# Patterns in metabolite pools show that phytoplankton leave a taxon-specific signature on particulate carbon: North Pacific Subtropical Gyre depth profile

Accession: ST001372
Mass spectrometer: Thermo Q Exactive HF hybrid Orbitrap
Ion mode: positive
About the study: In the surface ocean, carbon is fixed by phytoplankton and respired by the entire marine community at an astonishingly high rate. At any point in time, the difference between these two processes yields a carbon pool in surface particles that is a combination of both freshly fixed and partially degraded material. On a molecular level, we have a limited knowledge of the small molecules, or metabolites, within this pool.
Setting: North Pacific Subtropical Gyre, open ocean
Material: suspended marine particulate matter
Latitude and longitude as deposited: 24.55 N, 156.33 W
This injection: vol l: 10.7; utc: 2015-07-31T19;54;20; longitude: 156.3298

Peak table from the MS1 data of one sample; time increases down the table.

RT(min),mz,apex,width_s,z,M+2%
8.82,112.076,7.4e4,2,-,-
8.82,143.034,6.9e4,2,-,-
8.82,113.024,6.9e4,2,-,-
8.82,102.055,6.8e4,2,-,-
8.82,128.071,6.7e4,2,-,-
8.82,104.071,5.7e4,2,-,-
8.82,98.061,5.7e4,2,-,-
8.82,132.102,5.1e4,2,-,-
8.82,118.087,5.1e4,2,-,-
8.84,356.280,6.5e4,3,1,-
8.84,231.138,5.2e4,3,-,-
8.84,317.211,4.4e5,5,-,-
8.84,315.196,1.8e5,3,1,-
8.84,156.991,1.1e5,8,-,-
8.84,205.123,6.4e4,5,-,-
8.85,333.206,1.0e5,10,1,-
8.86,199.988,3.5e5,5,1,-
8.86,247.170,2.3e5,3,1,-
8.86,380.280,5.6e4,4,-,-
8.87,328.248,1.7e5,5,1,-
8.87,251.201,5.9e4,5,1,-
8.88,295.191,4.5e5,2,1,-
8.88,277.180,4.5e5,2,1,-
8.88,358.259,2.3e5,3,1,-
8.88,335.183,1.2e5,2,1,-
8.88,269.211,9.3e4,4,1,-
8.88,371.222,4.9e4,3,1,-
8.88,249.149,4.5e4,4,-,-
8.89,351.217,2.0e5,3,1,-
8.89,267.159,1.1e5,3,1,-
8.89,396.275,8.7e4,3,1,-
8.89,344.243,8.0e4,2,-,-
8.89,216.095,4.2e4,25,-,-
8.89,293.211,4.6e5,3,1,-
8.89,249.185,5.3e4,5,-,-
8.89,287.222,5.0e4,3,-,-
8.89,373.200,4.7e4,5,-,-
8.90,275.201,4.5e5,3,1,-
8.91,111.021,2.6e5,5,-,-
8.91,285.076,4.8e4,3,-,-
8.91,156.143,4.7e4,3,-,-
8.91,127.039,6.0e5,1,-,-
8.91,141.047,2.9e5,1,-,-
8.91,111.044,1.9e5,1,-,-
8.91,283.191,1.4e5,3,1,-
8.91,291.196,1.3e5,4,1,-
8.91,127.050,1.2e5,2,-,-
8.91,145.050,8.3e4,1,-,-
8.91,273.185,7.5e4,5,1,-
8.91,110.060,5.8e4,1,-,-
8.91,99.045,5.4e4,2,-,-
8.92,318.215,9.7e4,3,-,-
8.92,309.206,9.5e4,3,1,-
8.92,325.238,2.5e5,3,1,-
8.92,111.021,2.2e5,2,-,-
8.92,370.296,1.7e5,3,1,-
8.92,347.220,1.3e5,3,1,-
8.92,219.138,7.2e4,3,-,-
8.92,289.216,6.6e4,3,-,-
8.93,331.246,4.5e4,3,-,-
8.94,419.243,7.2e4,3,1,-
8.94,192.096,4.9e5,3,1,-
8.94,135.097,4.6e5,3,1,-
8.94,359.243,2.5e5,3,1,-
8.94,193.102,1.7e5,3,1,-
8.94,268.180,1.3e5,3,1,-
8.94,134.090,8.7e4,3,-,-
8.94,157.029,6.5e4,261,-,-
8.94,136.100,4.2e4,3,-,-
8.95,199.988,3.5e5,5,-,-
8.95,313.179,1.5e5,3,-,-
8.95,307.097,9.9e4,3,1,-
8.97,127.039,2.9e5,2,-,-
8.97,143.034,4.9e4,3,-,-
8.97,183.989,4.5e4,3,-,-
8.98,351.253,4.8e4,3,-,-
8.99,315.196,1.9e5,4,1,-
8.99,156.991,1.0e5,4,-,-
9.00,91.030,5.1e4,5,-,-
9.01,199.988,3.4e5,2,-,-
9.01,111.021,2.7e5,3,-,-
9.03,156.991,1.1e5,3,-,-
9.03,283.191,9.6e4,3,-,-
9.03,396.275,8.9e4,3,1,-
9.03,351.217,7.8e4,3,1,-
9.03,269.211,5.3e4,4,-,-
9.03,328.248,4.9e4,3,-,-
9.03,123.046,4.9e4,16,-,-
9.03,251.201,4.5e4,3,-,-
9.05,307.227,4.7e5,3,1,-
9.05,289.216,1.2e5,3,1,-
9.05,370.295,1.0e5,3,1,-
9.05,325.237,8.5e4,3,1,-
9.05,347.219,7.7e4,2,1,-
9.05,230.248,5.3e4,4,-,-
9.05,91.030,4.8e4,4,-,-
9.06,417.227,1.1e5,3,1,-
9.06,253.180,5.5e4,6,-,-
9.06,271.191,5.4e4,8,-,-
9.07,329.005,4.6e4,9,-,-
9.08,233.154,5.7e4,3,-,-
9.08,327.008,5.5e4,6,-,-
9.08,249.149,5.8e5,3,1,-
9.08,231.138,2.6e5,3,1,-
9.08,343.227,9.9e4,6,1,-
9.08,213.128,6.8e4,3,1,-
9.08,325.216,5.9e4,5,1,-
9.08,301.285,5.0e4,3,-,-
9.09,205.123,9.4e4,3,1,-
9.10,125.060,4.3e4,3,-,-
9.10,347.186,5.9e4,4,1,-
9.10,91.030,4.8e4,4,-,-
9.12,376.260,2.0e5,3,1,-
9.12,393.286,1.4e5,3,1,-
9.12,396.275,1.4e5,3,1,-
9.12,421.318,8.8e4,3,1,-
9.12,373.200,6.1e4,4,1,-
9.12,351.217,1.4e5,3,1,-
9.12,368.244,9.8e4,3,1,-
9.12,305.211,9.7e4,3,1,-
9.13,315.196,3.8e5,5,1,-
9.13,378.264,7.7e4,5,1,-
9.13,167.107,7.7e4,3,-,-
9.13,498.328,7.3e4,4,1,-
9.13,355.188,4.4e4,6,-,-
9.14,325.238,1.4e5,3,1,-
9.14,323.186,4.6e4,3,-,-
9.15,111.021,2.6e5,14,-,-
9.16,287.164,6.1e4,3,1,-
9.16,330.264,4.4e4,5,1,-
9.17,297.206,5.5e5,3,1,-
9.17,279.196,3.6e5,3,1,-
9.17,342.264,1.6e5,3,1,-
9.17,245.154,8.9e4,3,1,-
9.17,261.185,8.5e4,3,1,-
9.17,337.238,7.7e4,3,-,-
9.17,199.988,3.1e5,4,-,-
9.17,263.164,1.7e5,3,1,-
9.17,319.188,1.1e5,3,1,-
9.17,301.216,8.6e4,5,1,-
9.18,376.249,4.6e5,3,1,-
9.18,353.173,2.9e5,3,1,-
9.18,337.199,2.8e5,3,1,-
9.18,313.180,1.3e5,3,1,-
9.18,319.227,6.6e4,5,1,-
9.19,91.030,5.1e4,3,-,-
9.20,325.216,1.3e5,4,1,-
9.20,371.222,6.4e4,3,1,-
9.21,417.228,1.5e5,3,1,-
9.21,353.211,5.6e4,3,1,-
9.21,249.185,4.8e5,3,1,-
9.22,325.201,6.7e4,3,1,-
9.23,321.243,2.3e5,3,1,-
9.23,384.311,4.6e4,2,-,-
9.23,199.988,3.4e5,3,-,-
9.24,91.030,6.1e4,2,-,-
9.24,325.238,5.1e4,3,-,-
9.24,156.991,1.1e5,6,-,-
9.25,380.280,1.3e5,5,1,-
9.26,352.249,1.1e5,5,1,-
9.26,365.269,4.8e4,3,1,-
9.26,173.030,6.8e4,346,-,-
9.28,315.196,4.1e5,4,1,-
9.28,351.217,1.9e5,3,1,-
9.28,357.204,1.2e5,6,-,-
9.28,156.991,1.0e5,3,-,-
9.28,396.275,7.3e4,3,1,-
9.28,283.191,4.6e4,4,-,-
9.28,368.244,4.3e4,3,-,-
9.28,299.201,4.3e5,6,1,-
9.28,199.988,3.2e5,2,1,-
9.28,378.264,7.7e4,4,1,-
9.28,373.199,7.1e4,3,1,-
9.28,305.211,6.3e4,3,-,-
9.28,205.123,5.5e4,3,-,-
9.30,285.206,2.1e5,4,1,-
9.30,307.188,9.8e4,3,1,-
9.30,355.188,8.1e4,3,1,-
9.30,330.264,7.5e4,3,-,-
9.30,267.196,6.8e4,3,-,-
9.30,297.185,4.9e4,3,-,-
9.30,291.214,4.7e4,3,-,-
9.30,127.039,3.9e5,2,-,-
9.30,141.047,1.0e5,3,-,-
9.30,111.044,9.9e4,2,-,-
9.30,302.233,6.3e4,3,-,-
9.30,143.034,5.3e4,2,-,-
9.30,110.060,4.3e4,3,-,-
9.31,269.211,4.2e4,4,-,-
9.31,245.154,1.2e5,3,1,-
9.32,261.149,4.5e4,4,-,-
9.33,384.311,1.5e5,3,1,-
9.33,361.235,1.2e5,3,1,-
9.33,303.232,1.2e5,4,1,-
9.33,292.203,8.6e4,3,-,-
9.33,325.201,5.7e4,3,-,-
9.33,345.261,4.5e4,3,1,-
9.34,436.270,2.3e5,3,1,-
9.34,401.233,2.0e5,3,1,-
9.35,441.225,7.8e4,3,1,-
9.35,290.639,6.4e4,3,2,-
9.35,227.201,6.1e4,3,-,-
9.35,373.238,5.3e4,3,-,-
9.35,91.030,5.1e4,9,-,-
9.36,273.185,2.8e5,3,1,-
9.36,357.204,2.2e5,3,1,-
9.36,396.957,1.1e5,3,1,-
9.36,341.230,1.1e5,3,1,-
9.36,147.117,8.3e4,3,-,-
9.36,219.109,4.9e4,3,-,-
9.37,198.596,4.7e4,3,-,-
9.37,307.227,2.2e5,3,1,-
9.37,289.216,1.1e5,3,1,-
9.37,243.196,7.0e4,3,-,-
9.38,111.021,2.7e5,16,-,-
9.40,307.191,6.9e4,3,1,-
9.42,325.216,4.5e5,3,1,-
9.42,335.222,2.2e5,3,1,-
9.42,355.188,2.0e5,3,1,-
9.42,378.264,1.4e5,4,1,-
9.42,156.991,1.1e5,5,-,-
9.42,227.107,8.5e4,3,2,-
9.42,297.185,7.3e4,3,1,-
9.42,339.214,4.8e4,3,-,-
9.42,383.220,4.3e4,6,-,-
9.43,149.096,5.0e4,3,-,-
9.44,199.988,3.3e5,8,-,-
9.44,265.180,2.6e5,3,1,-
9.44,343.227,1.6e5,4,1,-
9.44,247.170,1.5e5,3,1,-
9.44,177.128,9.8e4,3,-,-
9.44,287.162,8.3e4,3,1,-
9.44,271.188,5.4e4,3,-,-
9.44,361.236,1.2e5,5,1,-
9.44,301.180,8.4e4,3,1,-
9.46,331.191,1.2e5,4,1,-
9.46,288.290,6.2e4,3,-,-
9.46,91.030,5.4e4,4,-,-
9.46,376.249,4.9e4,3,-,-
9.47,355.227,4.5e5,3,1,-
9.47,290.638,2.9e5,3,2,-
9.47,327.232,1.9e5,3,1,-
9.47,401.233,1.4e5,6,1,-
9.47,373.238,9.9e4,3,1,-
9.47,298.625,7.1e4,3,2,-
9.47,442.259,6.8e4,3,1,-
9.47,311.152,4.5e4,3,-,-
9.47,141.047,1.5e5,3,-,-
9.47,156.991,1.0e5,2,-,-
9.47,295.227,4.7e4,4,-,-
9.48,303.232,2.3e5,3,1,-
9.48,384.311,1.6e5,3,1,-
9.48,323.222,8.9e4,3,1,-
9.49,199.988,3.3e5,3,-,-
9.49,127.039,1.8e5,3,-,-
9.49,279.196,6.1e4,3,-,-
9.49,183.989,4.3e4,6,-,-
9.51,307.227,6.1e4,3,1,-
9.52,419.243,3.2e5,3,1,-
9.52,309.206,2.1e5,3,1,-
9.52,275.201,1.6e5,3,1,-
9.52,380.280,1.5e5,4,1,-
9.52,156.991,1.1e5,3,-,-
9.52,281.190,7.0e4,3,1,-
9.53,358.238,3.3e5,3,1,-
9.53,335.222,2.3e5,4,1,-
9.53,219.109,1.5e5,2,2,-
9.53,341.230,1.5e5,3,1,-
9.53,373.169,6.8e4,3,1,-
9.53,198.596,5.9e4,3,-,-
9.53,145.101,4.7e4,3,-,-
9.53,349.201,4.6e4,3,-,-
9.53,131.086,4.5e4,3,-,-
9.53,259.170,4.3e4,4,-,-
9.53,417.227,5.7e4,3,1,-
9.53,147.117,4.2e4,3,-,-
9.54,235.169,6.8e4,4,1,-
9.54,233.154,4.6e4,3,-,-
9.54,251.201,7.9e4,5,-,-
9.55,333.206,3.2e5,3,1,-
9.55,199.988,3.0e5,3,1,-
9.56,352.306,4.3e4,7,-,-
9.56,247.170,4.4e4,5,-,-
9.58,319.227,9.9e4,6,1,-
9.58,297.243,4.7e4,4,-,-
9.59,323.222,7.1e4,3,1,-
9.59,335.279,4.5e4,8,-,-
9.60,328.142,2.3e5,3,2,-
9.60,401.233,1.5e5,3,1,-
9.60,373.238,1.0e5,3,1,-
9.60,288.290,6.9e4,3,-,-
9.60,123.046,4.8e4,32,-,-
9.60,199.988,3.2e5,4,-,-
9.60,419.243,2.2e5,3,1,-
9.60,436.270,1.5e5,2,1,-
9.60,655.277,5.9e4,3,1,-
9.62,111.044,2.5e5,2,-,-
9.62,352.249,9.9e4,3,1,-
9.62,331.191,9.2e4,5,1,-
9.62,124.040,7.3e4,2,-,-
9.62,113.024,6.7e4,2,-,-
9.62,110.060,5.7e4,2,-,-
9.62,96.045,5.4e4,2,-,-
9.62,251.164,4.7e4,3,-,-
9.62,380.280,1.3e5,4,1,-
9.62,357.204,1.2e5,4,-,-
9.62,255.196,6.5e4,3,-,-
9.62,209.190,4.7e4,3,-,-
9.63,123.046,4.5e4,3,-,-
9.64,91.030,5.6e4,9,-,-
9.64,111.021,2.6e5,8,-,-
9.64,156.991,1.1e5,7,-,-
9.65,111.044,7.9e4,2,-,-
9.65,145.050,6.2e4,3,-,-
9.65,126.055,5.0e4,2,-,-
9.67,273.185,5.7e5,3,1,-
9.67,315.196,1.3e5,5,1,-
9.67,371.243,5.3e4,3,-,-
9.69,91.030,5.1e4,3,-,-
9.71,123.046,4.8e4,5,-,-
9.71,127.039,2.7e5,2,-,-
9.71,141.047,2.2e5,2,-,-
9.71,127.051,1.5e5,2,-,-
9.71,311.222,1.4e5,3,1,-
9.71,349.201,1.4e5,3,1,-
9.71,357.204,1.1e5,3,1,-
9.71,156.991,1.1e5,5,-,-
9.71,126.055,6.5e4,2,-,-
9.71,341.230,5.6e4,3,-,-
9.71,111.044,5.0e4,2,-,-
9.72,341.212,2.6e5,3,1,-
9.72,111.021,2.6e5,5,-,-
9.72,199.988,3.2e5,5,-,-
9.72,321.131,1.4e5,3,1,-
9.72,149.060,1.1e5,4,-,-
9.72,337.105,8.3e4,3,1,-
9.72,359.222,5.2e4,3,-,-
9.72,344.280,4.9e4,3,-,-
9.73,415.248,9.9e4,3,1,-
9.74,259.170,5.1e4,3,-,-
9.76,127.039,2.6e5,2,-,-
9.76,111.021,1.9e5,2,-,-
9.76,224.012,1.1e5,50,-,-
9.76,156.991,1.1e5,5,-,-
9.78,257.154,4.9e5,3,1,-
9.78,231.138,1.2e5,3,1,-
9.78,239.143,7.2e4,3,-,-
9.78,297.146,6.3e4,3,-,-
9.78,229.159,4.2e4,3,-,-
9.78,325.216,1.2e5,10,1,-
9.78,281.172,6.0e4,3,-,-
9.78,297.206,4.6e4,3,-,-
9.79,123.046,5.4e4,3,-,-
9.79,383.220,5.0e4,8,-,-
9.79,179.143,4.6e4,3,-,-
9.80,350.200,1.3e5,3,1,-
9.80,348.162,1.3e5,3,1,-
9.80,366.173,9.6e4,3,1,-
9.80,505.426,7.9e4,2,1,-
9.80,253.216,5.4e4,3,-,-
9.80,277.235,4.9e4,2,-,-
9.80,291.138,4.5e4,2,-,-
9.80,235.206,4.4e4,3,-,-
9.81,313.235,5.5e4,3,-,-
9.81,349.201,4.4e4,3,-,-
9.81,267.196,2.9e5,4,1,-
9.81,249.185,1.9e5,5,1,-
9.81,291.253,5.5e4,3,-,-
9.82,199.988,3.2e5,5,1,-
9.82,111.021,2.6e5,6,-,-
9.82,198.104,4.6e4,4,-,-
9.82,143.107,4.4e4,3,-,-
9.83,316.227,5.5e4,3,1,-
9.83,127.039,2.1e5,2,-,-
9.83,141.047,2.1e5,2,-,-
9.83,127.050,1.1e5,3,-,-
9.83,343.227,1.1e5,9,1,-
9.83,406.296,5.5e4,4,1,-
9.83,111.044,5.1e4,2,-,-
9.83,126.055,5.0e4,2,-,-
9.83,404.280,4.2e4,4,1,-
9.84,111.021,2.5e5,1,-,-
9.84,341.211,2.0e5,3,1,-
9.84,251.201,6.5e4,4,-,-
9.85,289.180,3.4e5,3,1,-
9.85,359.222,1.8e5,4,1,-
9.85,271.169,9.4e4,3,1,-
9.85,311.162,7.7e4,3,1,-
9.85,204.139,6.7e4,4,-,-
9.85,334.238,6.5e4,3,-,-
9.85,295.188,5.2e4,2,-,-
9.85,123.046,5.0e4,7,-,-
9.85,305.211,4.3e4,3,-,-
9.86,199.988,3.1e5,2,-,-
9.86,111.021,2.5e5,2,-,-
9.89,200.201,5.7e4,4,-,-
9.89,130.522,5.0e4,325,-,-
9.91,337.238,1.7e5,4,1,-
9.91,357.206,5.8e4,4,1,-
9.91,431.243,4.7e4,3,1,-
